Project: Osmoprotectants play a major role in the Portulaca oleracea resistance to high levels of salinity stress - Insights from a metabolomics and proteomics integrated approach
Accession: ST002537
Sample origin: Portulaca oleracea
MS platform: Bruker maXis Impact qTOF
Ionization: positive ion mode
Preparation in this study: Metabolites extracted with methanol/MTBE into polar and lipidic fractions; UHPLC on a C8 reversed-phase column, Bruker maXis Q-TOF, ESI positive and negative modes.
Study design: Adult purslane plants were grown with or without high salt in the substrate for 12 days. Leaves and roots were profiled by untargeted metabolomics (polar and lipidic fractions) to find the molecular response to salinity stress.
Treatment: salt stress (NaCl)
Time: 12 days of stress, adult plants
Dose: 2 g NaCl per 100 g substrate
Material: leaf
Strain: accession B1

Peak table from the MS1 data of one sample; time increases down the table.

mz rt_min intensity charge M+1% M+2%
296.190 0.08 2.3e3 - - -
810.752 0.08 2.3e3 - - -
824.770 0.08 2.2e3 - - -
585.560 0.08 2.1e3 - - -
369.350 0.08 2.1e3 - - -
417.409 0.08 2.0e3 - - -
571.545 0.08 1.9e3 - - -
369.313 0.08 1.9e3 - - -
565.565 0.08 1.8e3 - - -
501.467 0.08 1.8e3 - - -
1057.982 0.08 1.8e3 - - -
339.325 0.08 1.8e3 - - -
808.737 0.08 1.8e3 - - -
782.720 0.08 1.7e3 - - -
543.513 0.08 1.7e3 - - -
948.023 0.08 1.7e3 - - -
433.331 0.08 1.5e3 - - -
1574.978 0.08 1.3e3 - - -
628.375 0.08 1.3e3 - - -
822.750 0.08 1.2e3 - - -
515.483 0.08 9.7e2 - - -
532.480 0.08 9.5e2 - - -
497.456 0.08 9.5e2 - - -
461.362 0.08 8.6e2 - - -
371.226 0.09 2.4e3 - - -
308.032 0.09 2.3e3 - - -
1310.977 0.09 2.2e3 - - -
311.237 0.09 2.2e3 - - -
435.360 0.09 2.1e3 - - -
498.327 0.09 2.0e3 - - -
354.335 0.09 2.0e3 - - -
340.284 0.09 1.9e3 - - -
298.273 0.09 1.9e3 - - -
407.336 0.09 1.9e3 - - -
351.326 0.09 1.9e3 - - -
518.405 0.09 1.9e3 - - -
384.383 0.09 1.8e3 - - -
296.261 0.09 1.7e3 - - -
914.729 0.09 1.7e3 - - -
828.603 0.09 1.7e3 - - -
630.406 0.09 1.5e3 - - -
391.347 0.09 1.5e3 - - -
556.443 0.09 1.2e3 - - -
635.454 0.09 1.1e3 - - -
959.757 0.09 1.1e3 - - -
502.373 0.09 2.3e3 - - -
375.001 0.09 2.1e3 - - -
960.770 0.09 2.1e3 1 58 -
356.352 0.09 2.0e3 - - -
326.305 0.09 1.9e3 - - -
329.245 0.09 1.6e3 - - -
536.612 0.09 1.6e3 - - -
432.280 0.09 1.5e3 - - -
298.310 0.09 1.5e3 - - -
357.276 0.09 1.3e3 - - -
371.101 0.09 1.3e3 - - -
424.365 0.09 1.2e3 - - -
322.277 0.09 1.2e3 - - -
359.294 0.09 1.2e3 - - -
324.292 0.09 1.1e3 - - -
379.916 0.09 1.1e3 - - -
526.432 0.09 1.0e3 - - -
328.206 0.09 8.9e2 - - -
718.836 0.10 1.7e3 - - -
967.065 0.10 1.6e3 - - -
557.528 0.10 1.5e3 - - -
1293.953 0.10 1.2e3 - - -
334.201 0.10 1.2e3 - - -
1311.915 0.10 9.7e2 - - -
934.642 0.11 2.1e3 - - -
352.213 0.11 1.4e3 - - -
829.034 0.11 1.2e3 - - -
698.594 0.11 1.1e3 - - -
1638.013 0.11 1.0e3 - - -
644.009 0.11 9.3e2 - - -
311.330 0.12 1.9e3 - - -
586.047 0.12 1.2e3 - - -
943.989 0.12 1.0e3 - - -
300.896 0.14 1.0e3 - - -
471.795 0.14 1.5e3 - - -
339.344 0.18 8.5e2 - - -
482.405 0.24 1.0e3 - - -
424.897 0.24 1.2e3 - - -
620.809 0.24 8.4e2 - - -
371.229 0.25 9.4e2 - - -
751.535 0.26 8.5e2 - - -
780.557 0.29 9.5e2 - - -
424.897 0.30 1.2e3 - - -
310.913 0.31 2.0e3 - - -
489.807 0.31 1.2e3 - - -
720.190 0.31 8.8e2 - - -
296.302 0.32 1.0e3 - - -
353.266 0.34 8.2e2 - - -
739.538 0.34 8.9e2 - - -
306.142 0.35 8.9e2 - - -
378.900 0.38 1.1e3 - - -
362.926 0.39 1.6e3 - - -
604.835 0.39 1.0e3 - - -
430.912 0.39 9.5e2 - - -
490.861 0.40 1.2e3 - - -
495.832 0.44 1.0e3 - - -
509.849 0.44 1.1e3 - - -
362.865 0.44 8.5e2 - - -
300.896 0.45 9.8e2 - - -
758.886 0.45 8.9e2 - - -
360.323 0.46 1.4e3 - - -
1522.974 0.46 9.5e2 - - -
719.855 0.46 9.2e2 - - -
739.537 0.47 9.1e2 - - -
471.795 0.48 1.1e3 - - -
489.807 0.48 1.1e3 - - -
725.564 0.48 8.5e2 - - -
345.138 0.49 1.1e3 - - -
372.319 0.49 1.3e3 - - -
441.298 0.50 1.5e3 - - -
604.836 0.50 1.1e3 - - -
330.176 0.50 8.2e2 - - -
587.360 0.51 9.5e2 - - -
473.830 0.51 9.3e2 - - -
492.883 0.51 8.6e2 - - -
461.363 0.51 8.2e2 - - -
353.267 0.52 8.6e2 - - -
304.896 0.53 1.9e3 - - -
356.909 0.53 1.6e3 - - -
306.895 0.54 1.0e3 - - -
377.327 0.57 8.4e2 - - -
297.878 0.58 1.1e3 - - -
324.152 0.58 8.3e2 - - -
438.379 0.59 1.0e3 - - -
308.194 0.60 8.2e2 - - -
372.885 0.61 1.1e3 - - -
295.921 0.63 1.1e3 - - -
287.236 0.66 8.3e2 - - -
331.923 0.68 1.3e3 - - -
291.267 0.69 1.0e3 - - -
452.395 0.69 8.9e2 - - -
373.934 0.69 8.4e2 - - -
353.266 0.70 9.7e2 - - -
372.321 0.71 9.3e2 - - -
293.284 0.71 8.4e2 - - -
505.855 0.72 1.6e3 - - -
489.807 0.73 1.3e3 - - -
570.386 0.74 1.4e3 - - -
486.306 0.76 8.2e2 - - -
299.873 0.77 1.0e3 - - -
868.120 0.77 9.7e2 - - -
327.008 0.78 1.6e3 - - -
430.914 0.78 9.6e2 - - -
896.644 0.79 9.5e2 - - -
284.957 0.80 1.7e3 - - -
431.242 0.81 1.3e3 - - -
339.345 0.82 1.2e3 - - -
362.867 0.83 9.2e2 - - -
839.100 0.83 9.4e2 - - -
725.563 0.86 9.4e2 - - -
471.794 0.88 1.5e3 - - -
489.808 0.88 1.4e3 - - -
1004.304 0.88 9.2e2 - - -
842.250 0.88 1.3e3 - - -
872.260 0.88 1.1e3 - - -
1006.818 0.89 1.6e3 2 73 -
864.232 0.89 1.0e3 - - -
424.364 0.89 9.2e2 - - -
457.262 0.90 2.0e3 - - -
1003.568 0.90 1.4e3 - - -
359.316 0.90 1.2e3 - - -
477.823 0.91 1.7e3 - - -
473.829 0.91 1.6e3 1 51 -
1006.568 0.91 1.6e3 2 80 -
315.156 0.91 1.3e3 - - -
769.269 0.91 8.8e2 - - -
436.277 0.91 8.2e2 - - -
509.849 0.92 1.8e3 - - -
711.315 0.92 1.8e3 - - -
495.834 0.92 1.5e3 - - -
545.199 0.92 1.4e3 - - -
641.220 0.92 1.2e3 - - -
854.437 0.92 1.0e3 - - -
467.874 0.92 9.0e2 - - -
478.824 0.92 8.7e2 - - -
729.323 0.93 2.0e3 1 49 -
643.235 0.93 1.7e3 - - -
706.363 0.93 1.6e3 - - -
758.279 0.93 9.8e2 - - -
337.090 0.93 9.5e2 - - -
496.833 0.93 8.5e2 - - -
725.332 0.93 2.2e3 1 43 -
693.278 0.93 2.1e3 - - -
695.323 0.93 2.1e3 1 53 -
738.390 0.93 1.9e3 1 57 -
317.119 0.93 1.7e3 - - -
561.172 0.93 1.5e3 - - -
350.116 0.93 1.3e3 - - -
714.335 0.93 1.2e3 1 73 -
625.227 0.93 1.2e3 1 55 -
310.165 0.93 1.1e3 - - -
745.351 0.93 1.1e3 - - -
843.393 0.93 1.1e3 - - -
647.233 0.93 1.1e3 - - -
439.158 0.93 9.4e2 - - -
